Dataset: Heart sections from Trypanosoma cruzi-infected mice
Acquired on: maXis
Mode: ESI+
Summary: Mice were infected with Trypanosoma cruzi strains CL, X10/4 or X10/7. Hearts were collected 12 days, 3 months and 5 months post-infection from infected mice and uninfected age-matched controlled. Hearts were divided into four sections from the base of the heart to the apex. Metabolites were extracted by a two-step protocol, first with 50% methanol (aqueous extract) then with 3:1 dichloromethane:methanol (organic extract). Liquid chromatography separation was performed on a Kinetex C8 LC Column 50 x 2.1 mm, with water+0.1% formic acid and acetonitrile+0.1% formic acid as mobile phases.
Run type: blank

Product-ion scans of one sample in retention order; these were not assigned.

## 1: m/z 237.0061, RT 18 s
M/Z: 108.9609, 109.9591, 115.9561, 119.0043, 120.9584, 134.9736, 146.9775, 149.9701, 151.9454, 151.9785, 153.9662, 164.9608, 164.9839, 166.9875
RA: 24, 11, 13, 11, 28, 28, 25, 11, 15, 16, 14, 11, 100, 13

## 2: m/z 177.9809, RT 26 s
M/Z: 89.9413, 90.9494, 91.0560, 97.0097, 100.9451, 107.9511, 108.9591, 119.0495, 125.9624, 131.9770, 132.9676, 146.9625, 150.9793, 153.9555
RA: 27, 100, 61, 16, 15, 21, 68, 17, 53, 26, 15, 14, 16, 23

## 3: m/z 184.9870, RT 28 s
M/Z: 84.9611, 90.9498, 91.9520, 98.9756, 102.9573, 108.9587, 116.9721, 117.9812, 118.9813, 124.0577, 131.9759, 132.9722, 160.9711, 174.9866
RA: 29, 40, 26, 31, 25, 54, 100, 22, 17, 22, 47, 25, 22, 19

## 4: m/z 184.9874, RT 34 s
M/Z: 90.9497, 97.9712, 98.9704, 108.9575, 113.9638, 116.9737, 117.9851, 118.9436, 124.0639, 126.9696, 131.9797, 132.9734, 136.9536, 154.9592
RA: 86, 36, 28, 45, 35, 100, 17, 27, 25, 16, 27, 38, 27, 21

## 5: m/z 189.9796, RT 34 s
M/Z: 90.9490, 92.0530, 97.0340, 102.9807, 121.9676, 123.9666, 131.9805, 134.9773, 137.0157, 146.9960, 150.9718, 154.9677, 162.9506, 162.9699
RA: 50, 13, 16, 14, 100, 48, 15, 37, 15, 14, 13, 33, 14, 30

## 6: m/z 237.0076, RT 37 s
M/Z: 88.9630, 89.9411, 90.9484, 108.9613, 117.9725, 119.0051, 124.9670, 131.9770, 135.9759, 145.9673, 150.9654, 151.9795, 163.9771, 164.9853
RA: 14, 22, 14, 38, 17, 14, 14, 23, 32, 16, 21, 19, 23, 100

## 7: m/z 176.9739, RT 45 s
M/Z: 84.9613, 90.9485, 91.0554, 98.9970, 107.9505, 108.9611, 121.9685, 123.0158, 131.0051, 135.0036, 140.0323, 153.0127, 153.9610, 167.0279
RA: 37, 23, 100, 17, 18, 36, 15, 18, 30, 16, 16, 58, 23, 34

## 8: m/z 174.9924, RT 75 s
M/Z: 84.9616, 90.9511, 92.9075, 100.9923, 102.9704, 103.9543, 113.9628, 116.9706, 120.9797, 125.0214, 126.0229, 137.0114, 153.0156, 165.0121
RA: 100, 13, 11, 12, 27, 13, 12, 17, 14, 13, 14, 14, 31, 16

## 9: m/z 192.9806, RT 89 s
M/Z: 84.9606, 88.9715, 90.9504, 100.9900, 102.9726, 107.0509, 108.9583, 118.0386, 118.9457, 120.9577, 123.9653, 125.9631, 134.9739, 164.9868
RA: 79, 26, 43, 43, 41, 25, 30, 29, 44, 25, 58, 27, 70, 100

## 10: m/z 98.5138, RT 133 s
M/Z: 87.0065, 88.9531, 89.9488, 90.9475, 96.0118
RA: 59, 19, 14, 26, 100

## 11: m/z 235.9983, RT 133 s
M/Z: 90.9515, 95.0903, 132.9080, 132.9492, 134.9767, 135.9576, 136.9544, 137.9931, 152.9832, 154.9604, 164.9955, 182.9959, 189.0078, 207.0335
RA: 100, 17, 18, 18, 29, 18, 30, 18, 49, 17, 28, 18, 18, 17

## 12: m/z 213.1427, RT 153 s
M/Z: 79.0221, 94.0643, 103.9356, 108.9140, 108.9567, 110.0664, 113.0199, 129.0492, 135.0844, 145.0433, 170.9189, 195.0961, 195.1306, 213.1414
RA: 44, 20, 14, 16, 25, 13, 79, 100, 15, 46, 23, 19, 34, 46

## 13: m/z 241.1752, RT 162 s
M/Z: 87.0226, 88.9552, 108.9756, 113.0187, 129.0501, 131.0289, 145.0445, 147.0304, 153.1069, 202.9632, 204.9207, 205.1158, 208.8967, 241.1760
RA: 8, 10, 8, 35, 100, 23, 23, 8, 6, 6, 13, 9, 9, 41

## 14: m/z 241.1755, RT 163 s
M/Z: 77.0059, 95.0836, 113.0173, 128.9698, 129.0496, 130.0488, 145.0469, 169.0812, 171.1100, 178.9981, 208.8808, 210.1313, 220.8889, 241.1748
RA: 10, 8, 12, 14, 100, 16, 11, 15, 15, 11, 9, 9, 12, 66

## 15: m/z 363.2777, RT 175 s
M/Z: 94.0390, 119.0090, 122.9889, 137.0112, 153.0017, 153.9904, 155.0213, 157.0005, 171.0154, 172.0163, 182.9500, 192.9671, 202.9230, 202.9703
RA: 10, 9, 9, 13, 15, 10, 77, 16, 100, 15, 8, 8, 10, 8

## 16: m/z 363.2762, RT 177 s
M/Z: 75.0278, 105.0349, 117.0795, 137.0108, 138.9888, 153.0048, 155.0220, 157.0007, 160.9886, 171.0152, 173.0081, 175.0072, 189.0261, 191.9929
RA: 21, 16, 17, 16, 11, 24, 40, 13, 10, 100, 12, 11, 13, 21

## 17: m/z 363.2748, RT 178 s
M/Z: 75.0282, 100.9442, 119.9465, 133.0953, 137.0067, 153.0046, 155.0229, 156.9998, 171.0142, 172.0162, 172.9956, 202.9669, 267.1422, 337.2111
RA: 24, 13, 13, 15, 17, 19, 47, 21, 100, 31, 25, 25, 19, 17

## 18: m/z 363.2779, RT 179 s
M/Z: 75.0263, 114.9636, 121.0200, 143.0020, 153.0048, 154.0090, 155.0186, 157.0006, 171.0170, 179.9903, 189.9604, 202.9679, 216.9057, 244.9580
RA: 16, 9, 18, 9, 23, 9, 12, 21, 100, 9, 9, 16, 10, 9

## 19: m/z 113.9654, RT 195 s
M/Z: 88.9530, 89.9438, 90.9492, 91.0028, 91.9503, 92.9490, 108.9594, 113.9655
RA: 6, 8, 100, 6, 5, 7, 73, 13

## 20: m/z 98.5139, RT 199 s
M/Z: 75.0000, 75.9893, 84.0061, 87.0049, 90.9511, 96.0117
RA: 15, 17, 12, 73, 34, 100

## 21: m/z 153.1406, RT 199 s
M/Z: 110.9138, 117.9449, 125.1095, 128.9200, 134.0631, 135.8684, 138.9646, 146.9310, 153.1396
RA: 31, 12, 12, 13, 15, 8, 12, 18, 100

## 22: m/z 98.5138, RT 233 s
M/Z: 76.9363, 84.0059, 88.9503, 89.9563, 90.9494, 96.0099, 97.0133
RA: 21, 27, 33, 28, 26, 100, 61

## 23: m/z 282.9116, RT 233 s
M/Z: 90.9489, 100.9433, 101.9662, 108.9615, 113.9668, 131.9794, 134.9603, 208.8859, 209.8895, 213.8862, 225.8995, 226.8977, 236.8814, 249.9107
RA: 51, 17, 17, 37, 38, 25, 25, 27, 20, 17, 33, 100, 19, 32

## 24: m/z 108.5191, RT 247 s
M/Z: 86.0101, 87.0058, 89.9614, 92.9538, 96.0124, 96.9913, 97.0064, 98.9229, 107.0139
RA: 15, 51, 9, 16, 100, 5, 13, 8, 11

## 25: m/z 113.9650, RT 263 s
M/Z: 74.9412, 83.0067, 89.9515, 90.9490, 92.9556, 99.9478, 100.0093, 107.9651, 108.0108, 108.9592, 110.9632, 113.9645
RA: 5, 9, 40, 100, 11, 13, 26, 6, 8, 41, 7, 8

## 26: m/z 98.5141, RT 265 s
M/Z: 74.9381, 75.0003, 76.9304, 80.0362, 84.0057, 85.0106, 87.0053, 88.0046, 89.9534, 90.9495, 93.0105, 96.0109, 97.0059
RA: 8, 14, 11, 14, 100, 19, 48, 17, 16, 10, 13, 22, 16

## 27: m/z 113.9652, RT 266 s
M/Z: 74.9279, 83.0598, 89.9524, 90.9481, 92.9491, 95.0268, 99.0056, 102.9559, 107.9611, 108.0153, 108.9621, 109.9589, 110.9637, 113.9665
RA: 10, 9, 30, 100, 15, 11, 11, 12, 10, 10, 22, 6, 22, 7

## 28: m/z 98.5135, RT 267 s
M/Z: 75.9349, 84.0047, 87.0061, 88.0041, 90.9476, 93.0099, 94.0108, 94.9400, 96.0129
RA: 16, 49, 100, 13, 37, 71, 20, 15, 57

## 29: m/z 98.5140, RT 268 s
M/Z: 81.0801, 84.0053, 84.0509, 87.0064, 90.9493, 92.9484, 93.0092, 96.0110
RA: 19, 40, 5, 18, 56, 15, 100, 60

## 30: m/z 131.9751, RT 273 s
M/Z: 86.0612, 86.0990, 89.9070, 90.9456, 106.0163, 113.9634, 121.9667, 122.9735, 123.9632
RA: 11, 27, 25, 12, 12, 9, 100, 10, 11

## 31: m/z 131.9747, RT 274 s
M/Z: 86.0950, 88.0075, 90.9025, 90.9352, 97.9506, 102.9425, 105.0458, 108.9664, 120.9645, 121.9387, 121.9678, 123.9636
RA: 10, 12, 11, 11, 8, 7, 7, 16, 5, 8, 100, 8

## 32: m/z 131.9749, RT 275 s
M/Z: 79.0562, 80.9294, 80.9418, 86.0984, 97.0083, 98.9537, 121.9681, 122.9672, 123.9663, 124.9714, 128.9527
RA: 14, 21, 12, 47, 15, 18, 100, 15, 6, 20, 20

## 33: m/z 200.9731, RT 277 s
M/Z: 80.0512, 91.9453, 103.9597, 114.9497, 131.9529, 132.9600, 133.9637, 135.0896, 135.9520, 142.9671, 153.9492, 155.9722, 157.0774, 169.9529
RA: 13, 19, 12, 18, 10, 100, 14, 11, 11, 13, 10, 18, 16, 11

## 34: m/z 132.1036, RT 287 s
M/Z: 86.0947, 89.9080, 91.9505, 92.9495, 93.0458, 95.9536, 97.0100, 98.0121, 98.9513, 102.9588, 107.0126, 110.9612, 121.9690, 123.9639
RA: 9, 13, 9, 10, 8, 8, 8, 17, 13, 6, 9, 9, 100, 26

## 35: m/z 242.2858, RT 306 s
M/Z: 83.0835, 85.0442, 95.0194, 106.0798, 113.0188, 126.9706, 128.1056, 129.0498, 130.0535, 131.9848, 132.9665, 138.1328, 205.0214, 242.2880
RA: 14, 14, 18, 13, 25, 27, 13, 79, 30, 13, 13, 20, 12, 100

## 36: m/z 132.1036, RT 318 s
M/Z: 77.0410, 86.0991, 90.0558, 92.9478, 95.0508, 98.0080, 98.9501, 102.9587, 106.0185, 118.9656, 121.9673, 122.9737, 123.9682, 124.9686
RA: 5, 36, 5, 5, 4, 11, 10, 5, 6, 5, 100, 6, 4, 6

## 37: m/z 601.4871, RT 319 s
M/Z: 196.9724, 197.0123, 198.9913, 213.0062, 214.0095, 214.9870, 215.0215, 217.0034, 229.0022, 231.0124, 232.0192, 232.9992, 247.0130, 601.4923
RA: 25, 75, 50, 85, 27, 53, 26, 28, 100, 49, 22, 58, 88, 34

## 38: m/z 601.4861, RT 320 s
M/Z: 182.9976, 194.9979, 197.0121, 198.0129, 198.9944, 213.0074, 214.0119, 214.9855, 217.0002, 229.0021, 231.0159, 232.9980, 247.0135, 601.4917
RA: 16, 20, 100, 15, 40, 79, 14, 41, 50, 98, 31, 83, 82, 53

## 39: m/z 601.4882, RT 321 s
M/Z: 180.9827, 194.9974, 197.0126, 198.0142, 198.9923, 213.0085, 214.9843, 217.0071, 229.0029, 231.0167, 232.9975, 247.0140, 248.9960, 601.4916
RA: 18, 23, 62, 20, 43, 100, 42, 26, 81, 28, 46, 60, 18, 36

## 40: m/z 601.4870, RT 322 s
M/Z: 177.1293, 196.9770, 197.0135, 198.0140, 198.9911, 213.0078, 214.9879, 215.0174, 217.0022, 229.0037, 231.0156, 232.9995, 247.0137, 601.4893
RA: 13, 12, 95, 30, 30, 68, 61, 16, 48, 80, 38, 43, 100, 15

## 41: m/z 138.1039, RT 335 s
M/Z: 78.9301, 80.0500, 83.0596, 95.0446, 109.9569, 115.9598, 122.0574, 122.0849, 123.0813, 138.1049
RA: 11, 15, 16, 13, 15, 5, 7, 15, 12, 100

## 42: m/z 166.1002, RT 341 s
M/Z: 83.0594, 84.0402, 95.9521, 101.9200, 106.0422, 107.0592, 108.0692, 123.0948, 124.0884, 126.0869, 136.1010, 148.0876, 149.0676, 166.1034
RA: 35, 12, 12, 12, 15, 11, 13, 23, 100, 15, 14, 19, 16, 20

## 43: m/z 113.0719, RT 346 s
M/Z: 83.0629, 95.0261, 99.0070, 103.9432, 104.9543, 106.0170, 107.0131, 108.0152
RA: 83, 42, 25, 17, 16, 25, 100, 21

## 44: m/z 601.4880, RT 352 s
M/Z: 182.9963, 194.9974, 197.0131, 198.0133, 198.9941, 213.0075, 214.9865, 217.0018, 229.0020, 230.0016, 231.0178, 232.9963, 247.0134, 601.4911
RA: 22, 28, 89, 19, 51, 100, 54, 67, 99, 19, 49, 58, 92, 39

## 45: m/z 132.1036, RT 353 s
M/Z: 79.0579, 80.9427, 83.0528, 86.0419, 86.0967, 89.9088, 95.8858, 98.9533, 104.0507, 106.0180, 108.9470, 115.9657, 121.9667
RA: 9, 16, 6, 6, 18, 5, 10, 4, 6, 8, 7, 5, 100

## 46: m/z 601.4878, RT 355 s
M/Z: 182.9957, 194.9956, 197.0127, 198.9916, 210.9915, 213.0093, 214.9875, 217.0045, 229.0033, 231.0200, 232.9974, 247.0133, 249.0078, 601.4884
RA: 13, 22, 80, 48, 21, 77, 55, 29, 79, 30, 73, 100, 11, 38

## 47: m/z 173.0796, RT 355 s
M/Z: 94.9568, 140.7778, 148.9780, 173.0785
RA: 12, 5, 100, 25

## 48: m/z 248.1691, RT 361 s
M/Z: 80.9502, 83.0624, 107.0617, 119.9727, 124.0886, 125.0936, 137.0457, 138.9838, 147.8760, 148.0881, 165.1133, 176.1370, 186.1028, 237.9980
RA: 6, 27, 26, 6, 100, 8, 5, 6, 7, 28, 10, 6, 8, 5

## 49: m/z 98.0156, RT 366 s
M/Z: 74.9985, 84.0051, 89.9526, 90.9537, 92.8720, 93.0092
RA: 27, 100, 48, 11, 16, 93

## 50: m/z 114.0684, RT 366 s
M/Z: 74.9381, 80.0533, 89.9514, 90.0039, 90.9489, 92.9490, 99.0070, 100.0015, 103.0129, 107.9611, 108.9587, 109.0134, 114.0645
RA: 7, 8, 100, 12, 12, 18, 8, 14, 12, 47, 30, 16, 15

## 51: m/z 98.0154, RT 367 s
M/Z: 74.9979, 84.0053, 88.0060, 89.9520, 93.0099, 96.0116, 96.1225, 98.0185
RA: 27, 100, 7, 32, 76, 15, 7, 11

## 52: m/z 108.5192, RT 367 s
M/Z: 74.9990, 84.0058, 86.0068, 89.9074, 93.0086, 97.0101, 98.0161, 102.0219
RA: 38, 100, 18, 19, 22, 22, 23, 31

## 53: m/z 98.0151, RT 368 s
M/Z: 75.0012, 82.0072, 84.0042, 84.0244, 84.8842, 87.0045, 87.9480, 88.0048, 89.9518, 90.9458, 90.9685, 93.0099, 96.0091
RA: 28, 6, 100, 3, 5, 9, 4, 4, 25, 5, 3, 95, 10

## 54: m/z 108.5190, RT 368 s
M/Z: 74.9999, 84.0042, 87.0062, 87.0190, 89.9066, 89.9523, 93.0092, 94.0134, 96.0117, 98.9471, 99.8792, 101.9907, 105.0167, 107.0146
RA: 15, 86, 21, 18, 14, 16, 100, 16, 46, 13, 22, 21, 10, 13

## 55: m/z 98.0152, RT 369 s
M/Z: 75.0006, 80.9413, 84.0044, 87.0077, 89.0432, 89.9527, 90.9492, 93.0104, 96.0102, 96.1345
RA: 30, 4, 100, 18, 9, 19, 31, 77, 32, 3

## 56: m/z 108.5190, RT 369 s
M/Z: 74.9992, 82.0638, 84.0054, 86.0100, 87.0085, 89.9079, 89.9524, 90.9478, 92.8816, 93.0097, 96.0106
RA: 16, 11, 78, 33, 36, 19, 13, 24, 5, 100, 71

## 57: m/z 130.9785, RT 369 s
M/Z: 88.0092, 89.9064, 89.9506, 90.9042, 90.9488, 93.9577, 97.0141, 106.0161, 108.9595, 114.9422, 118.9705, 119.9503, 121.9685, 126.9686
RA: 16, 100, 29, 25, 39, 13, 26, 30, 59, 15, 26, 16, 39, 14

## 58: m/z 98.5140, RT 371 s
M/Z: 75.0006, 79.0010, 84.0046, 87.0061, 88.9545, 89.9506, 90.9486, 91.9492, 92.9497, 93.0104, 94.0106, 95.0156, 96.0105, 97.0105
RA: 21, 3, 47, 30, 7, 3, 34, 2, 3, 74, 3, 5, 100, 8

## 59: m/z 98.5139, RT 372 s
M/Z: 74.9560, 75.0000, 76.0022, 84.0047, 86.9434, 87.0058, 89.0729, 89.9522, 89.9667, 90.9492, 92.9484, 93.0092, 96.0113, 97.0101
RA: 3, 5, 4, 44, 3, 62, 4, 3, 3, 37, 4, 36, 100, 11

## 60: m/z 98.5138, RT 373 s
M/Z: 74.9995, 84.0040, 85.0049, 87.0061, 88.0074, 88.9535, 90.9495, 92.9464, 93.0095, 94.0150, 95.9033, 96.0109, 96.0573, 97.0116
RA: 5, 29, 4, 47, 6, 4, 29, 3, 33, 6, 4, 100, 3, 13
